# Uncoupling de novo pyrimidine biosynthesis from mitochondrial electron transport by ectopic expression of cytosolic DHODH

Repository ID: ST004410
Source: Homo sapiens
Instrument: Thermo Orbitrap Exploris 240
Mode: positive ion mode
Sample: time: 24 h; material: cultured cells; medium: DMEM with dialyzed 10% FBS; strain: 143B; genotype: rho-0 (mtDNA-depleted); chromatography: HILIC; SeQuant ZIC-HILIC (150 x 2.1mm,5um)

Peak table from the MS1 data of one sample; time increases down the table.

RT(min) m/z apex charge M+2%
8.24 837.031 7.3e4 - -
8.24 252.973 6.7e4 - -
8.25 610.233 2.8e5 1 -
8.25 293.084 1.5e5 - -
8.25 399.158 1.4e5 - -
8.25 192.024 1.1e5 - -
8.25 355.012 8.9e4 - -
8.25 490.177 8.3e4 - -
8.25 147.169 6.6e4 - -
8.25 148.063 5.8e4 - -
8.25 282.155 5.7e4 - -
8.27 276.167 3.0e5 - -
8.27 230.991 1.7e5 - -
8.27 187.001 1.2e5 - -
8.27 838.114 7.1e4 - -
8.27 232.987 6.3e4 - -
8.27 323.002 6.2e4 - -
8.27 279.093 5.4e4 - -
8.28 178.009 2.1e5 - -
8.28 400.051 1.3e5 - -
8.28 302.064 9.4e4 - -
8.30 378.069 3.7e5 1 -
8.30 298.097 3.4e5 - -
8.30 246.079 9.3e4 - -
8.30 476.161 6.8e4 - -
8.30 774.845 5.9e4 - -
8.31 250.094 6.0e5 1 -
8.31 285.119 2.0e5 - -
8.31 99.786 8.2e4 - -
8.31 406.091 6.6e4 - -
8.33 231.098 8.0e5 1 -
8.33 146.165 7.9e5 - -
8.33 489.115 1.9e5 - -
8.33 320.079 1.2e5 - -
8.33 98.984 1.2e5 - -
8.33 89.107 9.8e4 - -
8.33 263.087 6.3e4 - -
8.34 173.021 6.8e5 - -
8.34 195.003 3.8e5 - -
8.34 205.082 1.8e5 - -
8.34 388.999 1.2e5 - -
8.34 257.153 1.0e5 - -
8.34 272.980 6.6e4 - -
8.34 89.071 6.1e4 - -
8.34 133.086 5.5e4 - -
8.36 216.985 3.2e5 - -
8.36 360.150 2.6e5 1 -
8.36 163.060 8.8e4 - -
8.36 834.293 5.9e4 - -
8.38 388.181 2.1e5 1 -
8.38 576.194 2.0e5 1 -
8.38 777.649 1.1e5 - -
8.38 206.139 9.7e4 - -
8.38 178.123 7.9e4 - -
8.38 837.865 6.9e4 - -
8.38 224.113 5.5e4 - -
8.39 72.081 1.7e5 - -
8.39 721.746 6.8e4 - -
8.39 117.066 5.6e4 - -
8.41 343.124 2.8e5 - -
8.41 250.051 2.6e5 - -
8.41 325.113 1.8e5 - -
8.41 275.135 1.0e5 - -
8.41 184.980 9.3e4 - -
8.41 747.805 6.1e4 - -
8.42 381.080 2.5e5 - -
8.42 842.369 1.6e5 - -
8.42 303.006 8.8e4 - -
8.42 284.053 7.5e4 - -
8.42 791.156 6.3e4 - -
8.42 282.118 6.0e4 - -
8.44 841.868 1.1e6 - -
8.44 276.119 5.2e5 1 -
8.44 777.418 3.8e5 - -
8.44 842.202 3.6e5 - -
8.44 88.076 2.2e5 - -
8.44 216.066 1.2e5 - -
8.44 303.178 1.1e5 - -
8.44 815.695 8.9e4 - -
8.44 156.981 7.4e4 - -
8.44 707.222 6.4e4 - -
8.45 777.033 4.4e5 - -
8.45 162.998 2.7e5 - -
8.45 446.187 9.3e4 - -
8.45 405.010 8.6e4 - -
8.45 122.081 6.2e4 - -
8.45 257.007 5.6e4 - -
8.45 304.017 5.4e4 - -
8.47 842.036 7.8e5 - -
8.47 630.071 5.5e5 1 -
8.47 777.110 4.9e5 - -
8.47 260.053 4.0e5 - -
8.47 275.171 2.3e5 - -
8.47 204.087 2.1e5 - -
8.47 841.451 2.0e5 - -
8.47 652.053 2.0e5 1 -
8.47 777.572 1.9e5 - -
8.47 306.181 1.7e5 - -
8.47 187.071 1.7e5 - -
8.47 282.035 1.5e5 - -
